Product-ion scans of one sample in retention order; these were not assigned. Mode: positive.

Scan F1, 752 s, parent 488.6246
'124.1249','100' | '176.1366','68' | '136.1300','67' | '52.8971','65' | '146.0993','62' | '121.1025','59' | '485.9881','58' | '443.5129','57' | '399.4514','55' | '166.1482','53' | '239.1597','53' | '485.6814','52' | '149.1743','51' | '443.4794','48' | '353.3239','47' | '125.1303','46' | '297.1986','46' | '486.7379','46' | '183.1576','43' | '376.2866','43' | '467.6732','43' | '486.8475','42'

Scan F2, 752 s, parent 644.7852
'644.7874','100' | '347.2885','25' | '642.8115','21' | '161.1228','18' | '442.4292','18' | '464.7670','18' | '109.1068','17' | '69.0012','17' | '137.1432','17' | '111.1241','17' | '112.1175','17' | '283.9856','16' | '536.7427','16' | '536.7841','16' | '179.1360','16' | '263.7454','16' | '269.1518','16' | '548.6917','16' | '219.1276','15' | '243.0028','15' | '467.4238','15' | '319.2496','14'

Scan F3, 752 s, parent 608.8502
'606.7491','100' | '521.7388','87' | '493.7058','86' | '538.7388','82' | '508.7036','74' | '520.7442','69' | '521.8224','64' | '606.7949','58' | '73.9912','57' | '554.7424','55' | '484.6786','54' | '608.8520','52' | '606.8707','50' | '245.2985','48' | '159.1705','47' | '396.7897','47' | '158.1988','46' | '593.7466','46' | '97.1322','46' | '494.7150','46' | '203.1525','45' | '302.2443','44'

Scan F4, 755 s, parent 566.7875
'510.7132','100' | '566.7859','92' | '520.7413','67' | '521.7399','49' | '492.6891','40' | '511.7117','39' | '244.1311','34' | '506.7178','32' | '564.8065','31' | '207.9887','27' | '464.6525','26' | '548.7717','25' | '564.7703','25' | '548.7318','25' | '166.1369','24' | '283.3448','24' | '149.0693','24' | '466.6613','23' | '107.1157','22' | '159.1623','22' | '478.6899','22' | '534.7708','22'

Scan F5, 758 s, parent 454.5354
'454.5347','100' | '254.3037','22' | '226.2720','18' | '436.5250','16' | '230.2651','12' | '231.2696','10' | '227.2761','7' | '437.5271','7' | '198.2378','6' | '212.2558','6' | '258.3009','6' | '202.2353','6' | '282.3432','5' | '240.2871','4' | '259.3023','4' | '452.5176','4' | '121.0762','4' | '190.1458','4' | '390.9678','4' | '385.9177','4' | '300.3502','3' | '200.2178','3'

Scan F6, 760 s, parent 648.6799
'264.2881','100' | '265.2918','19' | '282.3018','17' | '252.2897','11' | '262.2780','10' | '645.6566','9' | '283.3056','9' | '536.6145','7' | '282.3371','6' | '284.3181','5' | '630.6691','5' | '482.5667','5' | '538.6320','5' | '646.6778','5' | '280.9072','5' | '612.6494','4' | '310.3712','4'

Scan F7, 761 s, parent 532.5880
'532.5917','100' | '530.5677','49' | '256.2834','35' | '530.2533','27' | '506.8472','26' | '189.1792','25' | '369.2774','24' | '403.3510','24' | '337.3350','24' | '391.3016','23' | '123.1233','23' | '530.5963','22' | '253.0610','21' | '292.1454','21' | '299.1763','20' | '369.3729','20' | '125.0808','20' | '111.1208','20' | '483.4662','20' | '238.2662','19' | '280.3212','19' | '489.3941','19'

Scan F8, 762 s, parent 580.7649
'492.6563','100' | '264.3233','49' | '250.3034','35' | '562.7164','35' | '521.7043','32' | '578.7862','32' | '284.3549','31' | '536.6983','30' | '510.6762','29' | '520.6947','28' | '538.6982','26' | '563.7095','23' | '537.6962','22' | '578.7423','22' | '285.3548','21' | '493.6905','21' | '265.3294','21' | '539.7112','21' | '494.6667','20' | '95.1072','19' | '256.3169','18' | '492.7288','17'

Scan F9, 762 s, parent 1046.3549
'510.6717','100' | '511.6725','28' | '512.6796','10' | '508.6914','8' | '536.6890','5' | '511.7844','5' | '539.7144','4'

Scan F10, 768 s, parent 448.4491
'448.4502','100' | '127.1153','18' | '94.0620','17' | '446.4813','16' | '265.1374','16' | '158.9701','12' | '359.2137','12' | '431.3915','12' | '194.0257','12' | '441.6745','12' | '446.2825','12' | '184.1994','11' | '346.2337','11' | '387.2462','11' | '187.8104','11' | '301.1737','11' | '372.8968','10' | '166.0932','10' | '363.3281','10' | '440.0176','9' | '287.2769','9' | '125.0796','9'

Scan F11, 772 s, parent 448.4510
'448.4512','100' | '227.0901','19' | '162.9955','16' | '268.2964','16' | '283.2720','15' | '243.0484','15' | '124.0848','12' | '344.2361','12' | '428.3465','12' | '296.9939','12' | '265.1410','11' | '277.1364','11' | '291.1683','11' | '446.3108','10' | '135.0019','10' | '250.1403','10' | '285.2191','10' | '445.2794','10' | '446.3874','10' | '223.2067','9' | '387.2898','9' | '361.2213','9'

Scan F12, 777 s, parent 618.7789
'618.7788','100' | '616.7205','24' | '616.7399','20' | '616.7485','20' | '281.2174','19' | '159.2025','18' | '298.3640','18' | '293.2181','17' | '494.7023','17' | '458.1757','17' | '377.3890','17' | '238.2927','16' | '495.7216','16' | '614.8170','16' | '343.3564','16' | '505.6674','15' | '611.8628','15' | '454.5317','15' | '74.1022','14' | '133.1262','14' | '208.1781','14' | '227.1508','14'

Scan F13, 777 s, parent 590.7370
'590.7350','100' | '588.7245','29' | '199.2012','23' | '160.1144','18' | '536.7014','17' | '162.0674','16' | '538.7416','16' | '323.2903','15' | '588.8137','15' | '520.6595','15' | '284.1991','13' | '525.4382','13' | '154.1116','12' | '349.3837','12' | '464.6639','12' | '494.7030','12' | '559.7116','12' | '101.0920','12' | '125.1254','12' | '587.7789','12' | '317.1287','11' | '273.3058','11'

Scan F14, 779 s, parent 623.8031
'492.6963','100' | '574.7580','71' | '604.7657','68' | '521.7404','61' | '620.7825','59' | '520.7374','55' | '622.2098','55' | '510.7187','53' | '496.6852','47' | '621.7590','45' | '121.1351','45' | '198.0976','45' | '302.2784','44' | '586.7610','44' | '388.8142','43' | '491.7545','43' | '228.2852','42' | '185.0131','41' | '536.7405','40' | '337.3823','39' | '576.7731','39' | '493.7025','38'

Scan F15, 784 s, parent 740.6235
'164.0313','100' | '599.5857','30' | '603.6265','27' | '738.6112','22' | '740.6224','21' | '601.6074','20' | '120.9839','20' | '697.5803','19' | '598.6005','18' | '695.5610','18' | '600.5888','16' | '598.5657','15' | '184.1001','14' | '698.5778','14' | '146.0180','14' | '696.5484','13' | '738.8749','12' | '239.2731','12' | '226.9754','11' | '575.6106','11' | '147.0022','11' | '602.6016','10'

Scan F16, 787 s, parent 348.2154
'230.1400','100' | '231.1411','41' | '148.0892','26' | '206.1471','14' | '106.0690','8' | '207.1228','8' | '147.8783','8' | '189.1136','7' | '124.9358','7' | '311.1887','7' | '249.1394','7' | '107.0662','6' | '149.0847','6' | '186.1180','6' | '192.0878','6' | '108.0661','6' | '203.0278','5' | '170.1819','5' | '148.0644','5' | '242.1143','5' | '253.1209','5' | '292.1029','5'

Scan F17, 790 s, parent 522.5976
'522.5961','100' | '364.8454','6' | '191.0744','5' | '284.2930','5' | '302.1577','4' | '520.6922','4' | '401.1180','4' | '155.0077','4' | '155.0993','4' | '218.1043','4' | '225.1410','4' | '352.1548','4' | '260.1796','4' | '298.0805','4' | '273.1596','4' | '372.0913','4' | '184.1158','4' | '167.9815','4' | '144.0806','4' | '202.8881','4' | '244.8676','4' | '268.3092','4'

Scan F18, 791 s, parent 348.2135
'230.1390','100' | '148.0856','38' | '231.1406','22' | '135.0686','12' | '158.0615','11' | '150.0634','10' | '108.0469','10' | '191.0881','10' | '302.1402','10' | '124.1078','9' | '190.0967','9' | '172.0832','8' | '125.0662','7' | '175.0962','7' | '164.9296','7' | '249.1285','7' | '152.0839','7' | '210.0078','7' | '307.0665','6' | '107.0615','6' | '203.0861','6' | '204.9230','6'

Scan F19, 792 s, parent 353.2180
'184.0739','100' | '148.0859','87' | '230.1385','68' | '264.2710','38' | '124.9991','30' | '124.0858','28' | '254.1348','20' | '288.8523','18' | '231.1416','13' | '217.1012','12' | '286.1593','12' | '265.2732','12' | '296.1521','12' | '207.1114','12' | '125.0840','11' | '125.0685','11' | '267.1218','11' | '173.0715','11' | '126.0036','11' | '163.1449','11' | '279.2245','11' | '213.1071','10'

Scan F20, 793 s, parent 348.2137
'230.1387','100' | '148.0866','37' | '124.0885','16' | '125.0706','16' | '265.1177','12' | '291.1303','12' | '191.0918','12' | '124.1277','11' | '231.1439','11' | '228.1242','11' | '215.1228','11' | '164.9269','10' | '231.1180','10' | '126.9965','10' | '151.0585','10' | '164.1238','10' | '185.0933','10' | '251.0960','10' | '206.1618','10' | '189.1091','9' | '248.1379','9' | '100.0754','9'

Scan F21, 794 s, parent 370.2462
'124.0880','100' | '268.2653','26' | '272.1480','14' | '326.1791','11' | '286.2036','11' | '231.1416','9' | '324.3400','9' | '103.0765','8' | '231.1218','8' | '125.0904','8' | '304.1689','8' | '214.1274','8' | '121.0641','8' | '189.1117','8' | '184.0674','8' | '165.9346','7' | '269.2625','7' | '314.1718','7' | '271.1641','7' | '124.1102','7' | '150.1099','7' | '186.1092','7'

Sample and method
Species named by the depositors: Pseudomonas aeruginosa group
Instrument: maXis
Material: sputum culture in artificial CF medium
Setting: pH 6.5
Data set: WinCF pH Experiments
Tags: cystic fibrosis
Accession: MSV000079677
